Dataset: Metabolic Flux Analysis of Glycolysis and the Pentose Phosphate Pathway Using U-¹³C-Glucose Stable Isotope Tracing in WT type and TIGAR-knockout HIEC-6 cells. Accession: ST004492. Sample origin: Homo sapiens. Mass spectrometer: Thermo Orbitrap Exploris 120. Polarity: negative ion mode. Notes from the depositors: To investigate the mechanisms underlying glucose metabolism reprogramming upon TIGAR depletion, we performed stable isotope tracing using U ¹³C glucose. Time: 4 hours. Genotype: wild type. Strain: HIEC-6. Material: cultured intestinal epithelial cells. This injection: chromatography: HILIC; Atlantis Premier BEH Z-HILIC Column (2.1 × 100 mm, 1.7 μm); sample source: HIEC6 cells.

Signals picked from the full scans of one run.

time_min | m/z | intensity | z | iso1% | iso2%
0.87 | 168.915 | 2.4e5 | - | - | -
0.87 | 142.953 | 1.7e5 | - | - | -
0.87 | 158.901 | 1.6e5 | - | - | -
0.87 | 234.935 | 1.6e5 | - | - | -
0.87 | 236.851 | 1.5e5 | - | - | -
0.89 | 149.061 | 2.0e5 | - | - | -
0.90 | 165.837 | 6.1e5 | - | - | -
0.90 | 163.840 | 5.8e5 | - | - | -
0.90 | 118.927 | 2.1e5 | - | - | -
0.90 | 92.928 | 2.2e5 | - | - | -
0.91 | 129.056 | 1.8e5 | - | - | -
0.91 | 141.017 | 1.1e6 | - | - | -
0.91 | 146.966 | 3.6e5 | - | - | -
0.91 | 119.947 | 3.2e5 | - | - | -
0.92 | 160.936 | 1.1e6 | - | - | -
0.92 | 166.051 | 3.6e5 | - | - | -
0.93 | 168.989 | 6.1e5 | - | - | -
0.93 | 235.974 | 1.6e6 | - | - | -
0.94 | 150.056 | 1.5e6 | - | - | -
0.95 | 117.929 | 1.0e6 | - | - | -
0.95 | 159.939 | 4.6e5 | - | - | -
0.95 | 114.934 | 4.6e5 | - | - | -
0.95 | 73.029 | 2.4e5 | - | - | -
0.95 | 192.067 | 2.5e5 | - | - | -
0.95 | 150.056 | 1.4e6 | 1 | 10 | -
0.95 | 267.992 | 2.6e5 | - | - | -
0.95 | 122.061 | 1.8e5 | - | - | -
0.95 | 249.981 | 1.7e5 | - | - | -
0.96 | 166.051 | 8.4e5 | 1 | 9 | -
0.96 | 118.927 | 2.7e5 | - | - | -
0.96 | 99.926 | 2.5e5 | - | - | -
0.96 | 138.056 | 1.6e5 | - | - | -
0.96 | 172.958 | 1.7e5 | - | - | -
0.97 | 229.930 | 2.7e5 | - | - | -
0.97 | 144.866 | 1.7e5 | - | - | -
0.97 | 94.925 | 1.5e5 | - | - | -
0.98 | 141.017 | 1.2e6 | - | - | -
0.98 | 114.949 | 2.6e5 | - | - | -
0.98 | 158.082 | 5.0e5 | - | - | -
0.98 | 146.966 | 4.0e5 | - | - | -
